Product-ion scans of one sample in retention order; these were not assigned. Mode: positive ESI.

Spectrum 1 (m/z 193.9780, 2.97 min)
109.9294 0.188; 130.9798 0.654; 135.0213 1.000; 136.0223 0.238; 136.0588 0.386; 151.0361 0.535; 152.9539 0.851; 161.0182 0.426; 169.9414 0.248; 174.0345 0.366
177.0760 0.218; 192.0632 0.366

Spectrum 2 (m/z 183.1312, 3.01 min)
81.9976 0.166; 97.9394 0.993; 101.9240 0.142; 118.9125 0.135; 124.9993 0.132; 125.9393 0.155; 131.9454 0.139; 141.9350 0.963; 142.9336 0.233; 151.0441 0.176
156.1148 1.000; 156.8690 0.172; 159.9487 0.534; 183.1295 0.355

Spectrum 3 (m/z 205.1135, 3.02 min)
84.9306 0.119; 112.9650 0.083; 115.9343 0.050; 120.9667 0.056; 125.9589 0.063; 144.9679 0.080; 164.9942 0.072; 166.8929 0.102; 170.9392 0.098; 178.1010 0.415
179.0991 0.069; 184.1319 0.065; 202.0362 0.072; 205.1142 1.000

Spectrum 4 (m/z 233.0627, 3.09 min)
109.0342 0.085; 123.0526 0.075; 140.0424 0.094; 168.9693 0.087; 170.9227 0.123; 190.1102 0.080; 194.9520 0.085; 212.0005 0.097; 212.8515 0.101; 215.0543 0.087
223.0866 0.123; 228.9454 0.080; 229.9796 0.169; 233.0634 1.000

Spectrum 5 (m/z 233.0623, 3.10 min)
99.9587 0.144; 125.9584 0.071; 136.9540 0.075; 152.9213 0.069; 173.9605 0.079; 176.9184 0.085; 181.9376 0.077; 193.9570 0.073; 194.9256 0.091; 202.9224 0.079
207.0440 0.101; 208.9936 0.095; 210.9389 0.168; 233.0634 1.000

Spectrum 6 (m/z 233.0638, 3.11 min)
79.9368 0.119; 115.0082 0.102; 119.9054 0.102; 129.9216 0.162; 130.9757 0.108; 153.9529 0.113; 178.0069 0.105; 179.9091 0.119; 192.9231 0.291; 198.9549 0.116
208.9471 0.108; 217.9264 0.132; 227.9995 0.121; 233.0630 1.000

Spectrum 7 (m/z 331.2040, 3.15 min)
95.0207 0.696; 109.0749 0.768; 134.9788 0.714; 188.9012 0.732; 202.0926 0.786; 214.9106 0.768; 233.9434 1.000; 250.9176 0.643; 265.8101 0.714; 268.1295 0.678
295.0740 0.786; 303.2982 0.875; 304.9900 0.696; 316.9429 0.732

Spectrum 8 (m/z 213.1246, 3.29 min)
84.9286 0.738; 115.0483 0.133; 117.9633 0.139; 121.0766 0.136; 125.9618 1.000; 127.0076 0.221; 131.9062 0.133; 132.8648 0.129; 140.8970 0.333; 143.9731 0.636
158.9081 0.184; 177.0631 0.119; 192.9517 0.139; 195.1158 0.170

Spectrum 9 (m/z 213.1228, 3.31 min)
84.9300 0.418; 114.0414 0.119; 125.9610 0.372; 126.9662 0.190; 130.0276 0.119; 140.8909 0.114; 143.9729 0.105; 172.9361 0.145; 186.9026 0.105; 188.9866 0.122
191.0029 0.105; 193.0684 0.128; 204.9104 0.108; 213.1248 1.000

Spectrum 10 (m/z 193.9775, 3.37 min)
84.9275 0.144; 99.9629 0.098; 106.9658 0.087; 107.0592 0.101; 124.9955 0.101; 135.0193 1.000; 148.9907 0.084; 153.9252 0.090; 167.0747 0.101; 175.0181 0.117
176.0545 0.095; 177.0458 0.057; 193.9765 0.071

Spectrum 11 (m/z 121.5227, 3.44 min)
78.9911 0.517; 80.9123 0.310; 97.9636 0.293; 98.9716 0.414; 106.9264 0.216; 107.9249 0.190; 111.9432 0.336; 113.9358 1.000; 115.9151 0.276

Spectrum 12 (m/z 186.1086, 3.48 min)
127.0659 0.424; 128.0686 0.137; 128.9249 0.099; 141.9308 0.097; 144.9768 0.097; 145.0827 0.432; 146.0860 0.220; 152.9763 0.093; 158.9058 0.125; 161.9929 0.121
162.9731 0.125; 163.0934 1.000; 163.9177 0.137; 186.1093 0.396

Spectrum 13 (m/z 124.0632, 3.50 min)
77.9981 0.086; 81.0356 0.059; 81.9067 0.119; 84.0157 0.073; 84.9276 0.129; 95.9265 0.113; 100.9155 0.076; 113.9395 0.092; 115.9348 0.159; 116.9412 0.092
124.0612 1.000

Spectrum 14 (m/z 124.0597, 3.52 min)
83.0234 0.027; 84.9276 0.085; 103.9823 0.037; 105.9749 0.088; 106.0097 0.034; 109.9174 0.031; 113.9359 0.069; 121.1455 0.041; 124.0621 1.000

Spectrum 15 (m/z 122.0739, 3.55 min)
90.9156 0.375; 93.0420 0.404; 99.9205 0.769; 101.0052 0.462; 109.9183 0.298; 113.9354 1.000

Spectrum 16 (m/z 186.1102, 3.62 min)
74.9910 0.183; 84.9283 0.151; 89.0091 0.272; 99.0351 0.189; 103.0028 0.157; 103.0260 0.263; 107.9714 0.136; 109.0423 0.136; 119.9584 0.163; 127.0670 0.530
143.9704 0.225; 145.0808 0.544; 146.0831 0.237; 163.0948 1.000

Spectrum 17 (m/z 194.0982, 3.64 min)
76.9402 0.082; 107.0560 0.098; 109.0835 0.094; 118.8977 0.080; 121.0732 0.075; 130.9750 0.068; 135.0061 0.070; 142.0423 0.070; 151.9267 0.117; 152.9277 0.077
157.9860 0.082; 158.9988 0.105; 188.9446 0.084; 194.0990 1.000

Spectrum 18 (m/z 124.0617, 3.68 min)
83.0261 0.079; 84.9317 0.085; 113.9366 0.127; 114.9410 0.077; 124.0605 1.000

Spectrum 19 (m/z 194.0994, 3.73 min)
84.9275 0.078; 107.9327 0.047; 111.0168 0.061; 122.9772 0.052; 129.9812 0.052; 130.9780 0.076; 135.0197 0.109; 142.8977 0.051; 159.0502 0.053; 160.9568 0.052
165.0437 0.067; 167.8981 0.053; 170.1043 0.047; 194.0980 1.000

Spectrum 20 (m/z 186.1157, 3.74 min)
74.9942 0.205; 84.9274 0.220; 98.9572 0.091; 103.0329 0.062; 127.0693 0.374; 128.0716 0.119; 145.0809 0.705; 148.9815 0.064; 163.0936 1.000; 164.0932 0.122
167.1226 0.100; 170.9965 0.109; 181.1040 0.205; 186.1137 0.291

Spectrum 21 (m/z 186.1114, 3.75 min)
74.9950 0.115; 89.0111 0.147; 127.0686 0.365; 143.9305 0.083; 144.9721 0.076; 145.0807 0.639; 146.0828 0.111; 159.9484 0.098; 163.0944 1.000; 163.9193 0.095
164.0918 0.086; 181.1061 0.141; 181.9307 0.078; 186.1113 0.280

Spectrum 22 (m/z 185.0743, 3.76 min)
74.9927 0.257; 89.0094 0.172; 98.9454 0.346; 99.0336 0.185; 109.0375 0.224; 127.0685 0.947; 129.9744 0.135; 142.9531 0.267; 143.9738 0.234; 145.0822 1.000
163.0038 0.139; 163.0934 0.406; 178.9734 0.135; 181.1084 0.185

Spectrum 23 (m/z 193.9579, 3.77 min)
91.0056 0.383; 99.9593 0.607; 107.0188 0.439; 113.9155 0.364; 119.9253 0.374; 130.9744 0.439; 135.0187 1.000; 136.0274 0.383; 152.9971 0.336; 161.9402 0.448
167.0080 0.486; 170.9453 0.383; 171.0107 0.364; 172.0332 0.430

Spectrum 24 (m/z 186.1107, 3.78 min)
74.9946 0.108; 84.9304 0.083; 127.0709 0.144; 143.9743 0.209; 145.0817 0.458; 145.9062 0.091; 149.1074 0.056; 161.9701 0.063; 163.0937 1.000; 164.0975 0.205
165.0427 0.056; 181.1077 0.106; 181.9305 0.069; 186.1109 0.146

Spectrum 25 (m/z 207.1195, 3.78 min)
78.9688 0.188; 84.9273 0.371; 85.0433 0.112; 92.0025 0.147; 100.0079 0.125; 107.0211 0.153; 114.9651 0.153; 124.0627 0.115; 125.9543 0.150; 166.0893 0.131
177.9460 0.125; 184.9431 0.131; 184.9697 0.115; 207.1183 1.000

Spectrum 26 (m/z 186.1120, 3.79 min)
74.9943 0.166; 84.9273 0.074; 93.0059 0.066; 121.0465 0.074; 127.0684 0.342; 143.9755 0.099; 145.0820 0.495; 153.9803 0.065; 162.9788 0.065; 163.0322 0.089
163.0926 1.000; 164.0940 0.126; 166.0222 0.089; 186.1093 0.133

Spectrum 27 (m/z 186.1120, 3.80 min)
84.9286 0.068; 99.0368 0.046; 127.0681 0.177; 128.9276 0.099; 143.0829 0.053; 143.9710 0.117; 144.9704 0.055; 145.0820 0.357; 146.0817 0.081; 160.9319 0.048
163.0942 1.000; 167.1200 0.079; 181.1059 0.074; 186.1119 0.328

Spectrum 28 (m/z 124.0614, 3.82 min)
102.9509 0.054; 106.9729 0.091; 113.9364 0.165; 124.0624 1.000

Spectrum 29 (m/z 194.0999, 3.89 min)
107.9362 0.062; 113.9122 0.057; 114.0128 0.077; 117.9722 0.072; 130.9749 0.083; 135.0177 0.379; 139.0539 0.062; 152.9298 0.068; 162.0232 0.095; 169.9801 0.072
175.0604 0.080; 175.0977 0.078; 181.0096 0.057; 194.0973 1.000

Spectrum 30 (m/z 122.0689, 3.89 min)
79.9656 0.151; 97.9663 0.102; 103.9171 0.080; 109.9134 0.061; 113.9385 0.151; 122.0712 1.000

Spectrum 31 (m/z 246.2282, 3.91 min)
88.0474 0.074; 98.9446 0.071; 124.0616 0.472; 125.0644 0.067; 148.0648 0.081; 150.9477 0.085; 156.9733 0.078; 203.0874 0.069; 205.9409 0.069; 222.8868 0.069
227.9165 0.072; 233.0172 0.071; 244.0844 0.080; 246.2297 1.000

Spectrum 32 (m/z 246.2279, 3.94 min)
106.0602 0.030; 124.0612 0.113; 141.9660 0.024; 144.9685 0.019; 154.0633 0.020; 171.0770 0.020; 184.8872 0.020; 208.1532 0.021; 212.1239 0.020; 227.1688 0.150
228.2194 0.053; 229.2217 0.033; 243.0943 0.023; 246.2275 1.000

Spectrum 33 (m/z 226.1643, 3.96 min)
84.9280 0.797; 93.0424 0.662; 95.0592 0.730; 121.0769 0.892; 128.0785 0.608; 143.9720 0.513; 151.0882 0.500; 176.9750 0.473; 179.9321 0.730; 184.9920 0.527
188.9413 1.000; 202.9468 0.594; 204.9622 0.581; 208.1543 0.568

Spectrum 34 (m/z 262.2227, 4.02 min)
84.9288 0.083; 100.9718 0.078; 130.9810 0.206; 146.9164 0.075; 148.9786 0.088; 176.9139 0.121; 195.0807 0.106; 204.9762 0.093; 207.8947 0.083; 214.1911 0.153
224.9039 0.078; 241.0755 0.085; 242.0229 0.101; 262.2234 1.000

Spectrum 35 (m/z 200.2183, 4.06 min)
108.9319 0.081; 110.9869 0.137; 116.9493 0.070; 117.9110 0.081; 117.9279 0.097; 122.9232 0.195; 124.9648 0.079; 138.9814 0.072; 156.9945 0.083; 157.9612 0.114
176.0174 0.093; 179.0346 0.072; 194.8900 0.072; 200.2190 1.000

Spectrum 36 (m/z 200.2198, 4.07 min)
84.9283 0.062; 115.9318 0.066; 117.9262 0.078; 122.9229 0.064; 140.9311 0.069; 158.9438 0.142; 159.9193 0.069; 166.9392 0.073; 168.0265 0.128; 176.9746 0.075
184.9253 0.066; 184.9782 0.075; 192.8932 0.097; 200.2178 1.000

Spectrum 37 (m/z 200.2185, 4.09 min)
82.9971 0.053; 84.9291 0.043; 117.9304 0.050; 124.9412 0.045; 126.9458 0.040; 128.9272 0.100; 136.0443 0.043; 137.9792 0.044; 140.9342 0.050; 156.0757 0.043
158.9383 0.048; 176.9695 0.044; 181.9691 0.051; 200.2202 1.000

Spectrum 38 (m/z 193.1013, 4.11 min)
99.9588 0.557; 100.0547 0.524; 107.0208 0.524; 108.9412 0.541; 117.0095 0.803; 124.8495 0.524; 124.9629 1.000; 130.9780 0.590; 131.9768 0.590; 133.9637 0.492
134.9388 0.754; 169.0003 0.656; 169.0390 0.656; 188.9537 0.492

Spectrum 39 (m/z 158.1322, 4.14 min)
76.8956 0.151; 102.0624 0.171; 114.9449 0.048; 124.9766 0.026; 140.0873 0.045; 158.1308 1.000

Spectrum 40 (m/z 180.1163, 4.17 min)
91.0276 0.115; 98.9510 0.127; 117.0008 0.099; 122.9244 0.110; 123.0510 0.099; 130.9778 0.096; 134.9174 0.115; 136.9119 0.118; 140.9412 0.214; 158.0573 0.127
166.9734 0.113; 168.9462 0.110; 173.9626 0.130; 180.1147 1.000

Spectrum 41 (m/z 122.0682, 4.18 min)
96.9989 0.089; 99.9192 0.050; 104.0224 0.052; 109.9160 0.048; 113.9364 0.243; 122.0702 1.000

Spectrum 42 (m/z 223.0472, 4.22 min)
121.0732 0.080; 124.9718 0.123; 159.0372 0.080; 178.9800 0.112; 179.0439 0.108; 188.1043 0.103; 191.9823 0.168; 197.9497 0.108; 199.9759 0.226; 207.0140 1.000
208.0137 0.112; 208.9921 0.159; 212.0279 0.084; 223.0476 0.843

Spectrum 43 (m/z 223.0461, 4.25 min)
122.9239 0.093; 132.0183 0.100; 159.1060 0.100; 167.9741 0.093; 176.9891 0.172; 179.0584 0.100; 182.9615 0.169; 190.9826 0.601; 193.0311 0.108; 207.0141 0.297
209.9947 0.152; 211.0477 0.091; 215.9412 0.140; 223.0467 1.000

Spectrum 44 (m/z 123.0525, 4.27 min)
80.9519 0.211; 83.0292 0.199; 90.9179 0.205; 97.9068 0.247; 99.9199 0.397; 102.9433 0.175; 105.0434 0.193; 110.9765 0.217; 113.9368 1.000; 123.0544 0.271

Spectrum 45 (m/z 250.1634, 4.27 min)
80.9157 0.083; 114.8890 0.108; 123.0169 0.100; 125.9622 0.089; 167.9686 0.111; 170.9914 0.097; 192.0228 0.092; 196.8499 0.094; 196.9646 0.108; 208.0770 0.097
210.8887 0.094; 210.9539 0.081; 246.0323 0.125; 250.1640 1.000

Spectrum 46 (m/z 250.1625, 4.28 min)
136.9066 0.103; 142.0698 0.097; 157.8723 0.111; 168.8972 0.092; 176.9902 0.114; 184.9324 0.136; 184.9704 0.106; 187.0075 0.089; 198.9602 0.114; 208.8923 0.150
218.9415 0.095; 220.8340 0.095; 223.9542 0.100; 250.1597 1.000

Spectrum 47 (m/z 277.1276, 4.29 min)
83.0522 0.082; 150.9693 0.073; 155.0342 0.078; 155.0843 0.071; 173.0440 0.075; 186.9560 0.071; 194.9013 0.084; 211.9553 0.070; 213.1797 0.078; 218.9096 0.093
230.9385 0.112; 241.0308 0.087; 251.9074 0.071; 277.1291 1.000

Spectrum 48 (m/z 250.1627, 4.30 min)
80.9148 0.090; 82.9517 0.116; 111.0864 0.113; 142.9741 0.084; 167.9398 0.113; 197.8541 0.125; 203.0909 0.116; 225.9461 0.093; 230.9097 0.159; 230.9974 0.072
242.0947 0.133; 245.0845 0.101; 246.9721 0.128; 250.1643 1.000

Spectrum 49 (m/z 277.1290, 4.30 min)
99.9566 0.109; 138.9850 0.061; 149.9798 0.076; 158.0016 0.076; 177.0703 0.076; 178.8632 0.066; 180.9372 0.074; 183.0505 0.084; 194.8409 0.156; 196.8401 0.067
220.9155 0.086; 230.9793 0.069; 252.9683 0.069; 277.1293 1.000

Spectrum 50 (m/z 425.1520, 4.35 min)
96.9989 0.095; 131.0432 0.100; 150.9841 0.156; 190.0765 0.114; 216.0614 0.107; 299.9384 0.100; 341.8687 0.121; 345.9724 0.119; 368.8643 0.102; 377.0091 0.165
399.9900 0.121; 400.4641 0.219; 423.2280 0.144; 425.1498 1.000

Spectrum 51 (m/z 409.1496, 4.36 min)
99.9577 0.641; 123.0948 0.641; 183.0451 0.679; 194.8531 1.000; 238.0963 0.735; 257.1374 0.773; 265.8925 0.792; 304.9123 0.679; 313.9936 0.887; 345.3406 0.887
347.9367 0.887; 354.1492 0.755; 386.0571 0.867; 389.4342 0.943

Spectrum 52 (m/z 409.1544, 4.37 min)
158.9719 0.121; 237.1303 0.087; 268.9475 0.085; 307.1805 0.089; 349.1894 0.087; 350.0742 0.083; 359.2320 0.114; 359.7922 0.085; 367.3369 0.085; 368.9071 0.106
379.9349 0.087; 387.4189 0.096; 407.1530 0.091; 409.1528 1.000

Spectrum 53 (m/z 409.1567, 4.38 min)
99.9614 0.138; 186.9450 0.154; 207.1201 0.138; 284.8738 0.151; 313.0652 0.182; 343.2762 0.141; 359.2359 0.192; 361.2416 0.148; 363.9625 0.157; 365.2413 0.167
383.1132 0.157; 407.1945 0.176; 407.2331 0.145; 409.1582 1.000

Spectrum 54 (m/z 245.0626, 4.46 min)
124.0585 0.139; 126.0408 0.067; 130.9720 0.070; 140.8923 0.104; 150.9801 0.059; 168.9853 0.072; 171.0816 0.072; 187.8792 0.076; 200.0518 0.077; 206.1205 0.070
235.0891 0.079; 240.8978 0.108; 243.1611 0.077; 245.0644 1.000

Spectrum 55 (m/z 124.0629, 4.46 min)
81.9054 0.042; 83.0240 0.035; 84.9281 0.045; 97.9048 0.063; 113.0072 0.059; 113.9370 0.079; 124.0612 1.000

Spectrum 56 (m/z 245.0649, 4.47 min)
111.0172 0.686; 115.0127 0.543; 124.0634 1.000; 143.9731 0.515; 160.1016 0.614; 162.8970 0.486; 179.1565 0.600; 184.8626 0.472; 196.1193 0.572; 219.9321 0.643
220.9365 0.700; 226.1714 0.472; 228.9205 0.486; 231.9640 0.772

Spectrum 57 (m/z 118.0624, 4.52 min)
76.0073 0.124; 76.8967 0.043; 78.9884 0.062; 90.8717 0.026; 112.9978 0.044; 118.0595 1.000

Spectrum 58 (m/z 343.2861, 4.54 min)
95.0545 0.043; 168.9810 0.039; 172.0275 0.050; 205.1746 0.044; 240.2155 1.000; 241.2196 0.330; 242.2187 0.043; 244.9615 0.051; 277.9414 0.040; 299.0024 0.040
319.8336 0.042; 325.0552 0.042; 325.2494 0.068; 343.2852 0.146

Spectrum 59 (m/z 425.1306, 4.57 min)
134.9862 0.070; 192.8352 0.069; 193.0624 0.060; 244.9492 0.082; 249.9314 0.075; 255.9755 0.062; 270.0910 0.064; 271.9375 0.064; 293.8044 0.060; 318.8458 0.064
355.9086 0.090; 400.4736 0.078; 423.1799 0.113; 425.1300 1.000

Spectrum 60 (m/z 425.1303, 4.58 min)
119.0611 0.040; 123.0523 0.043; 153.0714 0.040; 193.0648 0.038; 194.8891 0.037; 264.9569 0.050; 285.2573 0.038; 340.9595 0.040; 358.8892 0.053; 366.9294 0.044
367.3616 0.039; 373.4385 0.038; 384.7372 0.065; 425.1314 1.000

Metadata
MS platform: maXis
Run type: blank
Dataset: 20200205 FecalKit LCMS Evaluation
Repository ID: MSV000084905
